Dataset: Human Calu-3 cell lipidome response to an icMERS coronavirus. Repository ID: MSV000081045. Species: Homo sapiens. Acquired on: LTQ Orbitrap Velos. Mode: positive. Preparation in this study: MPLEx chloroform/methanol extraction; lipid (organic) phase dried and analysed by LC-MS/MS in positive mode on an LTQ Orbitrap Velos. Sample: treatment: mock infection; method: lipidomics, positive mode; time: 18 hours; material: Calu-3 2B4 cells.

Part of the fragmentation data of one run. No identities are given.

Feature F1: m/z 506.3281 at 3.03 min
strong (>30%): 376.175 377.178
medium (5-30%): 320.112 321.115 375.170 432.236 433.240
weak (<5%): 133.085 319.109 489.305

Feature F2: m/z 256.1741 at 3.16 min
strong (>30%): 196.073
medium (5-30%): 195.099 238.100 239.078

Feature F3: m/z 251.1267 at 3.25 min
strong (>30%): 149.059 205.122 233.117 251.124
medium (5-30%): 193.083

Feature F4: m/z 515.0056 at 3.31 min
strong (>30%): 104.992 186.995 268.998

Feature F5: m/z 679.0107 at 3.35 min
strong (>30%): 546.183 559.379 620.773 621.927 661.352
medium (5-30%): 372.183 538.286 588.408 618.743 640.798

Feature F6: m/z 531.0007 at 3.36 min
strong (>30%): 171.153 221.197 299.262 487.181 513.335 514.548
medium (5-30%): 269.189 355.355 411.059 523.522

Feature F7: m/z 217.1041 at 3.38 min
strong (>30%): 155.029 173.134 199.079
medium (5-30%): 86.021 168.162 170.082 185.056 189.041 198.026 200.033

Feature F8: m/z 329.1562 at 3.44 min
strong (>30%): 98.984 123.041 137.057 181.083 183.062 186.912 197.078 255.120 329.156
medium (5-30%): 226.885

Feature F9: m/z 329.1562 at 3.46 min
strong (>30%): 195.144 253.063 255.082
medium (5-30%): 123.021 136.979 181.076 182.994 197.030 250.974 271.175

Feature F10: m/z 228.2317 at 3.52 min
strong (>30%): 210.130 211.143
medium (5-30%): 88.079 102.090 164.177 166.086 169.034 171.182 193.237 194.145

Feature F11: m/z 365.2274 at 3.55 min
strong (>30%): 128.952 185.042 203.053 226.904 284.869 304.862
medium (5-30%): 95.866 184.901 253.030 276.840

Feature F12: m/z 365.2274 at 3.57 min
strong (>30%): 347.225
medium (5-30%): 161.174 203.062 225.132 226.005 226.876 266.944 279.813 323.014 348.040

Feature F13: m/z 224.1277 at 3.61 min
strong (>30%): 165.042 206.049
medium (5-30%): 123.060 150.198 176.018 181.135 182.112 197.937 207.045 208.009

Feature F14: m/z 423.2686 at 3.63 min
strong (>30%): 405.083 406.080 415.219
medium (5-30%): 262.880 306.961 325.165 337.951 347.185 377.657 379.188

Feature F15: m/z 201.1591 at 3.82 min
strong (>30%): 74.034 138.063 156.101 171.039
medium (5-30%): 101.990 123.027 168.089 173.111 183.066 184.122

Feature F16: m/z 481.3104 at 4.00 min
strong (>30%): 156.939 369.151 387.321 405.292 423.223 463.341 464.488 473.054
medium (5-30%): 122.995 397.166

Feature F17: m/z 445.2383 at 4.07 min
strong (>30%): 181.042 195.058 253.117 311.262 313.162 371.235 429.166
medium (5-30%): 136.954 239.088 385.336

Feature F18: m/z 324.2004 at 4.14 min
strong (>30%): 105.891 140.105 140.144 225.772 242.150 249.994 293.297

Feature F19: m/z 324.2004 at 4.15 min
strong (>30%): 289.252 306.191 307.263
medium (5-30%): 193.051 209.076 237.193 251.136 266.187 267.165 279.334

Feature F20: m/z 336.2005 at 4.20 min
strong (>30%): 122.964 291.245 318.266 319.277
medium (5-30%): 115.023 141.060 204.141 248.203 283.275 301.320

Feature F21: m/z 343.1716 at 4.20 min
strong (>30%): 255.120 343.174
medium (5-30%): 123.041 137.057 181.083 183.063 195.099 211.094 255.156 269.136

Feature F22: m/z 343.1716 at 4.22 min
strong (>30%): 255.107 269.094
medium (5-30%): 123.031 136.927 181.004 183.004 195.093 197.039 211.081 325.223

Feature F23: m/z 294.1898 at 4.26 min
strong (>30%): 231.094 236.067 276.182 277.204
medium (5-30%): 101.068 122.968 180.963 220.131 249.173 259.182

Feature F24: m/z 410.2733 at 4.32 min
strong (>30%): 96.962 123.071 140.960 295.196 313.147 329.245 347.214 392.331
medium (5-30%): 100.955 157.053

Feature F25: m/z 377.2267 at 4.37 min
strong (>30%): 295.101 321.237 330.965 359.131 360.212 377.232
medium (5-30%): 296.208 319.298 332.222 333.197

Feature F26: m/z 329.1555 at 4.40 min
strong (>30%): 197.056 255.119
medium (5-30%): 122.957 136.975 138.996 181.019 182.991 195.049 269.127 311.171

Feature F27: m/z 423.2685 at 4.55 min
strong (>30%): 329.178 347.125 365.188 405.339
medium (5-30%): 123.033 213.109 215.139 295.148 335.228 363.210

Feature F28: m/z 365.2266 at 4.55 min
strong (>30%): 174.149 307.151
medium (5-30%): 105.947 141.091 146.882 151.112 216.008 251.124 277.177 347.184

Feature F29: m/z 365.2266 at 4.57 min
strong (>30%): 174.130 307.265 347.154
medium (5-30%): 251.181 277.262 289.269 292.290 305.176 323.207 329.319

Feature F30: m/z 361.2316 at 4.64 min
strong (>30%): 343.285
medium (5-30%): 139.068 192.944 229.122 253.301 269.153 273.045 303.151 325.363 329.249

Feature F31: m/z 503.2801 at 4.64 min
strong (>30%): 503.280
medium (5-30%): 181.083 195.099 239.125 253.141 311.182 369.225 371.205 429.245 443.297

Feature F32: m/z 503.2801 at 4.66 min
strong (>30%): 195.050 253.120 311.177 371.231 429.290 443.399
medium (5-30%): 181.068 239.065 297.191 369.304

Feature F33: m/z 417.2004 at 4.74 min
strong (>30%): 255.094 329.216 343.269 399.428
medium (5-30%): 195.070 197.117 285.059 385.327 398.799 408.785

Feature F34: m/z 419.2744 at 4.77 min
strong (>30%): 275.103 361.175 401.285
medium (5-30%): 127.135 211.110 269.209 293.228 320.220 374.178 402.195

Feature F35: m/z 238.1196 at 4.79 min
strong (>30%): 156.092 180.029
medium (5-30%): 220.100 221.105

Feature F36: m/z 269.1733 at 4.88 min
strong (>30%): 165.164 269.172
medium (5-30%): 109.101 123.117 163.148 195.099 205.158 209.153 233.153 251.163

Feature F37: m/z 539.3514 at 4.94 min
strong (>30%): 181.054 215.052 445.208 463.265 481.397
medium (5-30%): 122.972 157.058 409.281 427.312 521.355

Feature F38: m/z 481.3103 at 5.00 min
strong (>30%): 369.122 387.170 405.187 423.208
medium (5-30%): 122.942 156.975 181.144 215.023 421.226 463.224

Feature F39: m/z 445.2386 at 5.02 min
strong (>30%): 195.098 253.157 313.201 371.254 385.326
medium (5-30%): 181.042 255.136 311.219 327.330 429.097

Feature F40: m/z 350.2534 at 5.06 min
strong (>30%): 292.206 332.321
medium (5-30%): 223.988 250.068 264.267 293.186 305.305 331.694 333.300
weak (<5%): 265.116

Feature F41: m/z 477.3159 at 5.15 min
strong (>30%): 211.144 365.249 378.231 383.264 401.278 419.349 459.175 460.309
medium (5-30%): 213.195 251.127

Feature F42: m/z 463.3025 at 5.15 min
strong (>30%): 171.149 172.153
medium (5-30%): 119.873 128.953 140.143 159.081 268.119 296.816 430.923

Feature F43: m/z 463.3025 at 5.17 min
strong (>30%): 171.155 172.218 387.326 403.379 405.343 445.302 446.185
medium (5-30%): 155.157 369.275 427.457

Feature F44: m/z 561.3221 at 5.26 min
strong (>30%): 253.071 311.167 369.233 427.381 429.264 441.380 487.310 501.450
medium (5-30%): 195.057 297.168

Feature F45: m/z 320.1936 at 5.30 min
strong (>30%): 285.163 302.191 303.164
medium (5-30%): 126.995 185.066 227.014 237.102 245.046 246.178 301.179

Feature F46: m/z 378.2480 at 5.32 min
strong (>30%): 292.201 360.227
weak (<5%): 332.232

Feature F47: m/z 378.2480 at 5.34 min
strong (>30%): 292.139 360.251
medium (5-30%): 320.169 361.126

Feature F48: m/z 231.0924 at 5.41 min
strong (>30%): 174.963 189.121 203.082 213.100 214.129
medium (5-30%): 147.125 149.135 173.075 185.060 187.118

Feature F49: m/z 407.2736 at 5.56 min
strong (>30%): 304.227 305.187 389.374
medium (5-30%): 320.256 334.289 347.280 349.275 362.294 371.314 390.264

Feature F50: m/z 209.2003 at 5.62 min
strong (>30%): 123.017 149.003 191.071
medium (5-30%): 113.080 135.087 151.073 163.139 167.074 173.101
weak (<5%): 153.017

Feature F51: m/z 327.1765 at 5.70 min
strong (>30%): 177.008 195.028 235.056 250.934 253.107 267.135 309.176
medium (5-30%): 136.928 239.126 295.147

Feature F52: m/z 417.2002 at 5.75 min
strong (>30%): 285.093 332.255 357.160 399.272
medium (5-30%): 126.000 333.107 372.193 381.134 398.337 400.343

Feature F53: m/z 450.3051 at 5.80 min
strong (>30%): 392.312 432.402
medium (5-30%): 292.324 374.304 387.352 391.256 393.201 394.205 433.381 441.531

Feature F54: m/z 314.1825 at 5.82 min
strong (>30%): 254.229 296.259 297.269
medium (5-30%): 140.092 186.106 198.150 269.301 272.269 277.977 279.260

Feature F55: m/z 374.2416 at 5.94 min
strong (>30%): 291.133 374.239
medium (5-30%): 290.165 292.169 311.188 318.076 319.112 329.167 356.160 357.294

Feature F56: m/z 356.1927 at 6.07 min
strong (>30%): 243.096 293.222 338.282 339.248
medium (5-30%): 254.125 296.275 297.355 300.146 320.299 324.396

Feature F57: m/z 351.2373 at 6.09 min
strong (>30%): 293.252 333.188 334.274
medium (5-30%): 123.034 193.081 263.182 269.127 277.173 291.250 306.234

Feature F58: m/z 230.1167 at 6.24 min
strong (>30%): 212.161 213.168
medium (5-30%): 124.082 170.089 174.040 188.190 194.159 195.172 198.148 202.104

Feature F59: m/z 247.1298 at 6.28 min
strong (>30%): 149.027 219.105 229.137
medium (5-30%): 124.981 173.162 187.007 189.036 201.112 203.087 205.136

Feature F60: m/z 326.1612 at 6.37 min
strong (>30%): 243.097 308.283 309.240
medium (5-30%): 219.064 281.236 290.241 291.341 294.267 298.302 307.230
